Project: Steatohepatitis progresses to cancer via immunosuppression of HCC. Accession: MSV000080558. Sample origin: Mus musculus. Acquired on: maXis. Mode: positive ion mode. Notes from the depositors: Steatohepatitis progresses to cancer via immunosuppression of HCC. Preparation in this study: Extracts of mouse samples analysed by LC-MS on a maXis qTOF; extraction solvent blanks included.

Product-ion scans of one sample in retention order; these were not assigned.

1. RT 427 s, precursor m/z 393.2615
[mz=81.067 int=19; mz=82.068 int=13; mz=84.086 int=13; mz=112.087 int=15; mz=155.014 int=14; mz=156.074 int=17; mz=158.075 int=16; mz=167.187 int=14; mz=173.135 int=31; mz=180.062 int=14; mz=183.140 int=15; mz=245.215 int=13; mz=263.234 int=20; mz=302.304 int=15; mz=307.294 int=15; mz=360.696 int=14; mz=391.247 int=104; mz=393.262 int=999]

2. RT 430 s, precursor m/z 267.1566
[mz=85.024 int=22; mz=134.101 int=24; mz=151.154 int=34; mz=154.926 int=33; mz=166.144 int=32; mz=170.910 int=28; mz=175.135 int=48; mz=178.976 int=38; mz=212.873 int=25; mz=213.956 int=131; mz=226.941 int=23; mz=227.047 int=25; mz=227.140 int=37; mz=229.051 int=32; mz=245.067 int=28; mz=256.134 int=38; mz=265.149 int=25; mz=267.158 int=999]

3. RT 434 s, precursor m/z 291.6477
[mz=86.095 int=272; mz=104.107 int=500; mz=118.920 int=227; mz=120.859 int=178; mz=121.062 int=138; mz=125.000 int=156; mz=151.109 int=174; mz=166.053 int=152; mz=181.024 int=357; mz=183.081 int=183; mz=184.070 int=999; mz=216.978 int=312; mz=228.979 int=366; mz=229.075 int=152; mz=240.100 int=963; mz=250.081 int=143; mz=255.130 int=161; mz=275.193 int=143]

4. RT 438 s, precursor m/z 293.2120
[mz=81.067 int=89; mz=104.109 int=92; mz=107.083 int=94; mz=112.028 int=322; mz=123.115 int=133; mz=131.000 int=196; mz=135.114 int=97; mz=202.933 int=97; mz=203.112 int=201; mz=203.144 int=141; mz=223.046 int=120; mz=251.166 int=94; mz=257.149 int=105; mz=257.218 int=118; mz=275.151 int=175; mz=277.219 int=97; mz=291.192 int=97; mz=293.212 int=999]

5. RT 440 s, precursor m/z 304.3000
[mz=84.087 int=31; mz=91.051 int=147; mz=95.084 int=79; mz=123.120 int=31; mz=132.092 int=31; mz=134.098 int=41; mz=183.176 int=33; mz=211.205 int=170; mz=212.238 int=149; mz=213.239 int=52; mz=216.981 int=41; mz=243.084 int=54; mz=266.287 int=31; mz=283.208 int=37; mz=284.302 int=64; mz=285.248 int=70; mz=302.305 int=153; mz=304.301 int=999]

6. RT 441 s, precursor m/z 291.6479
[mz=104.106 int=819; mz=109.104 int=436; mz=112.027 int=574; mz=118.916 int=415; mz=133.102 int=744; mz=163.020 int=361; mz=181.027 int=521; mz=184.075 int=744; mz=203.112 int=446; mz=216.979 int=372; mz=219.171 int=946; mz=236.986 int=436; mz=247.240 int=361; mz=255.008 int=393; mz=261.122 int=500; mz=263.195 int=510; mz=275.202 int=999; mz=283.137 int=351]

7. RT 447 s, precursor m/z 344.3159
[mz=85.063 int=14; mz=88.073 int=67; mz=95.084 int=13; mz=252.269 int=33; mz=254.281 int=13; mz=255.261 int=13; mz=264.266 int=76; mz=270.275 int=44; mz=282.280 int=392; mz=283.286 int=75; mz=300.290 int=388; mz=301.292 int=101; mz=302.295 int=17; mz=308.292 int=15; mz=326.302 int=57; mz=344.317 int=999]

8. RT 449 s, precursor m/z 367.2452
[mz=95.049 int=30; mz=97.097 int=30; mz=135.118 int=39; mz=147.114 int=28; mz=151.113 int=94; mz=161.094 int=44; mz=161.136 int=29; mz=175.111 int=30; mz=177.126 int=33; mz=177.169 int=30; mz=223.135 int=29; mz=277.215 int=223; mz=294.208 int=30; mz=322.261 int=30; mz=351.253 int=554; mz=352.255 int=50; mz=365.265 int=215; mz=367.246 int=999]

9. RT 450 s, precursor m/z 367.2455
[mz=82.035 int=34; mz=121.099 int=44; mz=125.095 int=32; mz=133.100 int=29; mz=145.099 int=52; mz=162.138 int=45; mz=219.116 int=30; mz=241.029 int=33; mz=277.217 int=233; mz=278.219 int=30; mz=309.199 int=35; mz=322.309 int=31; mz=351.183 int=40; mz=351.254 int=557; mz=352.256 int=85; mz=365.136 int=35; mz=365.266 int=217; mz=367.248 int=999]

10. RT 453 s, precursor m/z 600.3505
[mz=122.058 int=291; mz=140.069 int=75; mz=152.070 int=182; mz=170.080 int=74; mz=188.091 int=530; mz=189.095 int=55; mz=206.102 int=139; mz=220.037 int=220; mz=276.063 int=151; mz=438.299 int=71; mz=516.307 int=803; mz=517.312 int=240; mz=518.318 int=58; mz=546.319 int=101; mz=564.331 int=407; mz=565.331 int=113; mz=582.341 int=275; mz=600.350 int=999]

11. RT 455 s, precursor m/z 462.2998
[mz=131.086 int=67; mz=136.934 int=44; mz=137.046 int=744; mz=143.105 int=51; mz=147.110 int=58; mz=151.149 int=46; mz=247.241 int=88; mz=265.254 int=53; mz=290.285 int=161; mz=291.288 int=43; mz=309.296 int=70; mz=358.276 int=44; mz=415.270 int=294; mz=416.276 int=50; mz=444.291 int=64; mz=445.291 int=76; mz=459.387 int=47; mz=462.299 int=999]

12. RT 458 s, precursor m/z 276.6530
[mz=81.068 int=999; mz=107.076 int=358; mz=109.101 int=950; mz=123.114 int=567; mz=135.115 int=345; mz=137.134 int=679; mz=155.106 int=382; mz=167.015 int=407; mz=170.914 int=382; mz=196.932 int=419; mz=209.158 int=345; mz=223.137 int=432; mz=234.084 int=419; mz=239.778 int=370; mz=256.002 int=900; mz=259.137 int=345; mz=261.223 int=456; mz=268.134 int=358]

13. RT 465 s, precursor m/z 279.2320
[mz=81.067 int=437; mz=95.084 int=318; mz=97.099 int=198; mz=109.099 int=327; mz=111.114 int=336; mz=118.918 int=212; mz=121.101 int=239; mz=124.998 int=249; mz=136.933 int=290; mz=177.126 int=221; mz=179.146 int=474; mz=184.075 int=419; mz=187.147 int=276; mz=190.967 int=203; mz=209.164 int=281; mz=240.099 int=391; mz=262.227 int=203; mz=279.234 int=999]

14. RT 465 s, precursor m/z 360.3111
[mz=79.052 int=44; mz=102.053 int=125; mz=135.117 int=45; mz=252.266 int=94; mz=264.269 int=501; mz=265.268 int=114; mz=266.254 int=43; mz=270.278 int=54; mz=282.279 int=783; mz=283.284 int=151; mz=300.290 int=187; mz=306.279 int=91; mz=324.290 int=297; mz=325.295 int=85; mz=342.302 int=999; mz=343.303 int=243; mz=344.308 int=37; mz=360.312 int=886]

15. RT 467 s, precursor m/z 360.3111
[mz=102.053 int=58; mz=121.101 int=33; mz=252.268 int=49; mz=264.270 int=313; mz=265.258 int=111; mz=266.257 int=31; mz=282.280 int=458; mz=283.284 int=125; mz=300.288 int=102; mz=306.281 int=49; mz=324.290 int=239; mz=325.291 int=38; mz=342.301 int=999; mz=343.304 int=247; mz=344.311 int=44; mz=360.312 int=617]

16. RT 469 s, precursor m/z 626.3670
[mz=122.058 int=393; mz=140.070 int=130; mz=152.070 int=156; mz=170.078 int=79; mz=188.092 int=489; mz=202.027 int=78; mz=206.103 int=106; mz=220.037 int=206; mz=276.064 int=180; mz=542.324 int=867; mz=543.327 int=364; mz=544.332 int=84; mz=572.336 int=107; mz=590.346 int=327; mz=591.346 int=84; mz=608.359 int=283; mz=609.355 int=81; mz=626.368 int=999]

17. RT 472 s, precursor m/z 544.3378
[mz=86.095 int=32; mz=104.105 int=306; mz=146.981 int=92; mz=162.945 int=19; mz=184.074 int=99; mz=339.287 int=59; mz=441.239 int=20; mz=485.263 int=615; mz=486.265 int=138; mz=487.262 int=24; mz=541.333 int=41; mz=541.833 int=59; mz=544.339 int=999]

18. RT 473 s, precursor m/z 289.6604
[mz=95.082 int=207; mz=149.018 int=331; mz=158.025 int=248; mz=168.015 int=337; mz=184.073 int=662; mz=188.929 int=414; mz=196.930 int=798; mz=226.110 int=207; mz=226.927 int=201; mz=237.984 int=266; mz=240.095 int=567; mz=252.955 int=644; mz=255.238 int=207; mz=256.001 int=999; mz=270.970 int=508; mz=271.225 int=230; mz=274.023 int=213; mz=278.152 int=219]

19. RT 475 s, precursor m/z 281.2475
[mz=83.084 int=566; mz=95.083 int=353; mz=97.064 int=290; mz=97.097 int=437; mz=104.104 int=264; mz=109.099 int=239; mz=111.115 int=577; mz=125.133 int=257; mz=131.003 int=239; mz=133.098 int=389; mz=184.073 int=411; mz=228.981 int=246; mz=263.239 int=999; mz=264.240 int=569; mz=269.156 int=364; mz=271.126 int=433; mz=279.229 int=433; mz=281.249 int=433]

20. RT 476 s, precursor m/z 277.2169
[mz=93.067 int=141; mz=95.047 int=82; mz=119.082 int=129; mz=121.103 int=139; mz=131.001 int=113; mz=131.101 int=99; mz=133.099 int=101; mz=149.133 int=139; mz=151.108 int=176; mz=159.120 int=80; mz=174.090 int=94; mz=179.145 int=118; mz=180.963 int=106; mz=187.149 int=148; mz=221.164 int=169; mz=261.232 int=108; mz=267.156 int=85; mz=277.217 int=999]

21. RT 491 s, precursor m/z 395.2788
[mz=85.025 int=25; mz=127.077 int=23; mz=130.825 int=23; mz=175.112 int=22; mz=202.043 int=22; mz=284.720 int=23; mz=289.184 int=21; mz=293.288 int=31; mz=317.227 int=23; mz=349.246 int=24; mz=350.271 int=22; mz=353.180 int=45; mz=358.245 int=26; mz=362.900 int=21; mz=377.304 int=32; mz=379.276 int=23; mz=393.261 int=341; mz=395.274 int=999]

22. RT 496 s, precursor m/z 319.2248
[mz=107.083 int=33; mz=109.101 int=44; mz=135.114 int=40; mz=149.013 int=40; mz=161.121 int=32; mz=184.073 int=32; mz=191.186 int=40; mz=223.049 int=32; mz=233.109 int=37; mz=249.082 int=32; mz=264.111 int=32; mz=267.129 int=39; mz=288.234 int=39; mz=296.677 int=44; mz=317.010 int=32; mz=317.208 int=159; mz=317.272 int=31; mz=319.226 int=999]

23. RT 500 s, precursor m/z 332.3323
[mz=91.051 int=193; mz=135.120 int=43; mz=173.095 int=33; mz=190.042 int=27; mz=198.969 int=27; mz=219.213 int=24; mz=239.235 int=35; mz=240.096 int=40; mz=240.266 int=302; mz=241.271 int=62; mz=279.147 int=37; mz=279.227 int=35; mz=298.156 int=26; mz=300.124 int=24; mz=300.682 int=27; mz=318.137 int=31; mz=330.259 int=37; mz=332.332 int=999]

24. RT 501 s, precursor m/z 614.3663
[mz=122.059 int=185; mz=140.069 int=201; mz=158.080 int=328; mz=176.093 int=272; mz=220.034 int=103; mz=294.072 int=177; mz=317.215 int=94; mz=319.224 int=489; mz=320.225 int=110; mz=341.305 int=999; mz=342.304 int=146; mz=482.323 int=65; mz=543.326 int=100; mz=560.333 int=624; mz=561.343 int=139; mz=578.346 int=77; mz=596.356 int=74; mz=614.362 int=943]

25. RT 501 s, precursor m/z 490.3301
[mz=83.083 int=92; mz=91.050 int=78; mz=126.019 int=77; mz=127.113 int=82; mz=137.042 int=82; mz=148.061 int=84; mz=151.110 int=77; mz=184.072 int=169; mz=251.033 int=142; mz=318.317 int=294; mz=319.321 int=77; mz=336.332 int=139; mz=341.245 int=89; mz=361.267 int=114; mz=472.318 int=108; mz=487.340 int=94; mz=488.257 int=75; mz=490.333 int=999]

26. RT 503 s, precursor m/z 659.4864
[mz=166.048 int=30; mz=319.224 int=405; mz=320.229 int=44; mz=363.251 int=999; mz=364.256 int=225; mz=365.267 int=134]

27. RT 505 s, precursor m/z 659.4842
[mz=319.223 int=347; mz=320.231 int=62; mz=363.251 int=999; mz=364.255 int=247; mz=365.266 int=126]

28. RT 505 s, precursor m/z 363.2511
[mz=361.232 int=15; mz=363.250 int=999]

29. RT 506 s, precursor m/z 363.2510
[mz=223.133 int=8; mz=363.251 int=999]

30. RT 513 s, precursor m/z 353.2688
[mz=81.068 int=405; mz=95.084 int=328; mz=109.100 int=256; mz=121.100 int=298; mz=123.116 int=177; mz=133.101 int=148; mz=135.117 int=142; mz=145.102 int=253; mz=149.133 int=153; mz=159.112 int=118; mz=161.133 int=124; mz=173.131 int=138; mz=243.209 int=240; mz=261.222 int=999; mz=262.226 int=158; mz=335.260 int=275; mz=336.264 int=120; mz=353.270 int=661]

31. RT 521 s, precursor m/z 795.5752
[mz=375.251 int=999; mz=376.256 int=232; mz=443.313 int=290; mz=444.317 int=79; mz=455.334 int=60; mz=461.327 int=38]

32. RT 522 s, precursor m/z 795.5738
[mz=375.251 int=999; mz=376.254 int=228; mz=443.313 int=386; mz=444.318 int=76; mz=455.333 int=52; mz=461.327 int=33; mz=466.336 int=48]

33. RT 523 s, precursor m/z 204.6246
[mz=82.071 int=65; mz=93.064 int=77; mz=95.082 int=172; mz=97.096 int=125; mz=123.115 int=75; mz=131.001 int=518; mz=142.051 int=67; mz=149.011 int=760; mz=151.001 int=85; mz=164.991 int=82; mz=167.022 int=291; mz=167.140 int=70; mz=176.124 int=72; mz=183.973 int=65; mz=184.114 int=145; mz=193.117 int=999; mz=194.126 int=222; mz=202.119 int=264]

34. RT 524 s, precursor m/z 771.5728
[mz=351.252 int=142; mz=443.313 int=999; mz=444.317 int=262; mz=445.319 int=43; mz=461.324 int=101]

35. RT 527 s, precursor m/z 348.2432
[mz=95.083 int=40; mz=112.027 int=173; mz=121.099 int=32; mz=131.001 int=85; mz=149.012 int=50; mz=219.211 int=62; mz=223.048 int=107; mz=230.135 int=138; mz=237.219 int=171; mz=238.220 int=32; mz=293.175 int=46; mz=311.190 int=225; mz=311.260 int=138; mz=312.259 int=50; mz=329.199 int=113; mz=329.270 int=124; mz=330.209 int=30; mz=348.243 int=999]

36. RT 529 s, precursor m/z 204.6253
[mz=81.069 int=155; mz=83.083 int=122; mz=93.071 int=58; mz=95.080 int=62; mz=100.990 int=54; mz=111.114 int=66; mz=121.100 int=146; mz=130.999 int=564; mz=135.117 int=161; mz=137.008 int=56; mz=149.011 int=586; mz=149.128 int=54; mz=166.991 int=60; mz=167.019 int=357; mz=184.108 int=126; mz=193.116 int=999; mz=194.117 int=68; mz=202.121 int=307]

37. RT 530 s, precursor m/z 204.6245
[mz=81.068 int=108; mz=93.067 int=43; mz=95.084 int=66; mz=98.973 int=68; mz=121.100 int=49; mz=123.116 int=38; mz=131.001 int=296; mz=135.115 int=40; mz=148.990 int=35; mz=149.013 int=473; mz=149.134 int=91; mz=167.021 int=199; mz=184.114 int=113; mz=193.117 int=999; mz=193.876 int=34; mz=194.115 int=36; mz=195.113 int=45; mz=202.121 int=381]

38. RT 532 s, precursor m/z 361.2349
[mz=81.071 int=16; mz=133.098 int=16; mz=135.108 int=16; mz=179.183 int=15; mz=219.214 int=29; mz=237.223 int=20; mz=261.220 int=16; mz=279.236 int=17; mz=311.221 int=20; mz=311.259 int=37; mz=319.147 int=17; mz=335.154 int=45; mz=337.154 int=20; mz=338.263 int=19; mz=339.155 int=16; mz=343.310 int=15; mz=359.218 int=32; mz=361.236 int=999]

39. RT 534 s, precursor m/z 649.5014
[mz=321.240 int=999; mz=322.243 int=168; mz=351.251 int=195; mz=352.254 int=38; mz=647.444 int=32]

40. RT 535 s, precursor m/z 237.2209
[mz=79.052 int=59; mz=81.066 int=67; mz=83.087 int=136; mz=95.084 int=187; mz=99.113 int=102; mz=103.022 int=67; mz=111.080 int=69; mz=121.099 int=287; mz=123.115 int=87; mz=133.102 int=69; mz=136.120 int=72; mz=153.124 int=90; mz=153.168 int=90; mz=172.976 int=95; mz=177.167 int=92; mz=219.207 int=428; mz=235.201 int=64; mz=237.222 int=999]

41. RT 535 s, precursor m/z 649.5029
[mz=321.240 int=999; mz=322.245 int=208; mz=322.271 int=131; mz=323.271 int=33; mz=351.252 int=234; mz=352.253 int=82; mz=647.449 int=42]

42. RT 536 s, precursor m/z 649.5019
[mz=321.240 int=999; mz=322.247 int=156; mz=322.271 int=215; mz=323.275 int=39; mz=351.252 int=275; mz=352.251 int=65; mz=647.447 int=43]

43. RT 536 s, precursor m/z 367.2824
[mz=81.069 int=49; mz=97.099 int=29; mz=109.098 int=25; mz=112.025 int=35; mz=130.998 int=32; mz=133.106 int=32; mz=149.131 int=27; mz=223.048 int=64; mz=230.137 int=42; mz=243.219 int=39; mz=293.183 int=25; mz=311.186 int=174; mz=329.202 int=67; mz=348.244 int=535; mz=348.741 int=227; mz=365.266 int=770; mz=365.319 int=26; mz=367.282 int=999]

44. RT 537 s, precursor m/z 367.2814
[mz=81.067 int=43; mz=97.103 int=33; mz=112.027 int=54; mz=121.099 int=28; mz=149.008 int=33; mz=190.118 int=29; mz=230.136 int=39; mz=247.237 int=26; mz=293.180 int=27; mz=311.193 int=176; mz=329.200 int=104; mz=330.204 int=34; mz=348.244 int=422; mz=348.746 int=207; mz=349.239 int=50; mz=365.189 int=28; mz=365.268 int=778; mz=367.282 int=999]

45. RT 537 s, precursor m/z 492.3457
[mz=155.010 int=87; mz=311.197 int=34; mz=320.329 int=287; mz=321.335 int=100; mz=327.206 int=44; mz=333.235 int=30; mz=337.201 int=30; mz=338.343 int=140; mz=355.320 int=47; mz=357.274 int=30; mz=369.263 int=36; mz=473.354 int=32; mz=473.378 int=34; mz=474.349 int=36; mz=475.342 int=33; mz=489.318 int=37; mz=490.343 int=53; mz=492.348 int=999]

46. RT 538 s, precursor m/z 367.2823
[mz=139.109 int=26; mz=193.118 int=27; mz=201.161 int=30; mz=223.049 int=52; mz=310.286 int=22; mz=311.187 int=86; mz=329.200 int=56; mz=348.244 int=301; mz=348.286 int=37; mz=348.742 int=148; mz=349.252 int=34; mz=365.135 int=22; mz=365.268 int=726; mz=367.282 int=999]

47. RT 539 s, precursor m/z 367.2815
[mz=95.084 int=50; mz=130.999 int=30; mz=223.051 int=42; mz=305.251 int=35; mz=310.283 int=32; mz=311.190 int=72; mz=329.202 int=30; mz=348.244 int=178; mz=348.745 int=105; mz=365.131 int=37; mz=365.267 int=999; mz=367.282 int=644]

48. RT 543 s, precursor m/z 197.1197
[mz=81.067 int=445; mz=86.058 int=124; mz=93.068 int=261; mz=109.095 int=124; mz=111.082 int=124; mz=112.991 int=307; mz=116.982 int=170; mz=119.001 int=151; mz=123.117 int=234; mz=130.999 int=999; mz=134.993 int=133; mz=149.013 int=995; mz=154.969 int=137; mz=167.021 int=719; mz=168.027 int=142; mz=171.016 int=142; mz=185.033 int=142; mz=193.160 int=137]

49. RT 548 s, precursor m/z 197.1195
[mz=83.079 int=72; mz=91.053 int=129; mz=93.067 int=107; mz=95.082 int=283; mz=108.942 int=68; mz=109.103 int=140; mz=123.115 int=107; mz=131.002 int=612; mz=133.091 int=75; mz=137.095 int=72; mz=149.009 int=999; mz=156.010 int=125; mz=158.982 int=79; mz=161.133 int=211; mz=163.148 int=175; mz=167.021 int=512; mz=169.031 int=104; mz=197.119 int=129]

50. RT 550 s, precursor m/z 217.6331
[mz=79.051 int=61; mz=81.066 int=148; mz=95.084 int=262; mz=107.082 int=82; mz=112.989 int=65; mz=119.086 int=63; mz=123.113 int=114; mz=131.000 int=768; mz=137.135 int=56; mz=149.012 int=999; mz=153.122 int=71; mz=167.025 int=272; mz=197.072 int=56; mz=197.121 int=568; mz=203.182 int=71; mz=206.087 int=87; mz=206.124 int=824; mz=216.117 int=97]

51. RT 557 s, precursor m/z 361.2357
[mz=223.137 int=7; mz=268.299 int=8; mz=325.272 int=9; mz=359.219 int=121; mz=361.236 int=999]

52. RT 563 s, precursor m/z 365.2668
[mz=91.052 int=45; mz=112.026 int=63; mz=118.068 int=35; mz=122.030 int=34; mz=149.015 int=43; mz=157.102 int=34; mz=159.115 int=69; mz=167.023 int=37; mz=263.202 int=45; mz=325.205 int=64; mz=337.207 int=76; mz=339.243 int=35; mz=344.190 int=40; mz=362.759 int=51; mz=363.206 int=60; mz=363.252 int=283; mz=363.300 int=55; mz=365.270 int=999]

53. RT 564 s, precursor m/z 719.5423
[mz=184.074 int=97; mz=337.206 int=38; mz=365.265 int=309; mz=366.274 int=68; mz=368.262 int=68; mz=368.757 int=31; mz=374.256 int=59; mz=374.759 int=41; mz=377.267 int=999; mz=378.269 int=216; mz=379.273 int=41; mz=539.400 int=39; mz=545.402 int=88; mz=545.890 int=31; mz=717.501 int=32]

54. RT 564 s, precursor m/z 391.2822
[mz=143.104 int=14; mz=149.010 int=19; mz=169.163 int=15; mz=201.128 int=15; mz=205.119 int=15; mz=212.123 int=17; mz=288.146 int=13; mz=323.168 int=20; mz=325.213 int=17; mz=332.163 int=13; mz=337.199 int=28; mz=340.250 int=14; mz=343.208 int=17; mz=358.294 int=17; mz=368.762 int=25; mz=373.265 int=16; mz=389.259 int=19; mz=391.282 int=999]

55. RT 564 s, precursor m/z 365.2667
[mz=81.068 int=54; mz=99.078 int=44; mz=107.082 int=43; mz=133.087 int=49; mz=147.122 int=43; mz=149.013 int=66; mz=157.099 int=68; mz=197.138 int=44; mz=305.119 int=42; mz=307.193 int=78; mz=325.218 int=75; mz=337.214 int=43; mz=363.208 int=54; mz=363.251 int=322; mz=363.294 int=156; mz=363.373 int=83; mz=363.764 int=54; mz=365.268 int=999]

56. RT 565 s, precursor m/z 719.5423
[mz=184.075 int=76; mz=337.201 int=31; mz=365.268 int=285; mz=366.272 int=72; mz=368.259 int=89; mz=374.263 int=32; mz=377.266 int=999; mz=378.271 int=197; mz=379.277 int=34; mz=545.398 int=33]

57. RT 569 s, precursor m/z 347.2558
[mz=81.068 int=46; mz=95.084 int=65; mz=109.099 int=77; mz=112.028 int=70; mz=123.114 int=35; mz=131.000 int=39; mz=231.142 int=40; mz=239.235 int=491; mz=240.243 int=51; mz=257.246 int=78; mz=295.193 int=34; mz=313.201 int=58; mz=313.274 int=999; mz=314.279 int=167; mz=331.218 int=77; mz=331.284 int=410; mz=332.291 int=52; mz=347.257 int=244]

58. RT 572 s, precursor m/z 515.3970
[mz=112.027 int=136; mz=131.001 int=67; mz=223.049 int=90; mz=231.143 int=263; mz=313.205 int=75; mz=331.215 int=61; mz=350.259 int=999; mz=350.760 int=406; mz=351.262 int=87; mz=370.777 int=33; mz=387.239 int=51; mz=515.397 int=183]

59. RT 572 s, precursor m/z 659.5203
[mz=95.082 int=13; mz=97.061 int=14; mz=110.104 int=17; mz=121.103 int=13; mz=139.106 int=16; mz=279.232 int=19; mz=307.265 int=14; mz=308.292 int=13; mz=309.283 int=12; mz=325.236 int=12; mz=329.249 int=12; mz=351.249 int=22; mz=374.189 int=13; mz=471.424 int=15; mz=625.547 int=16; mz=649.041 int=13; mz=657.464 int=14; mz=659.523 int=999]

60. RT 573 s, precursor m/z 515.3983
[mz=112.027 int=115; mz=131.001 int=42; mz=142.024 int=43; mz=149.009 int=34; mz=223.050 int=96; mz=231.143 int=122; mz=313.205 int=35; mz=331.218 int=94; mz=341.304 int=35; mz=350.259 int=999; mz=350.761 int=255; mz=351.260 int=64; mz=352.256 int=42; mz=387.242 int=58; mz=515.399 int=183]
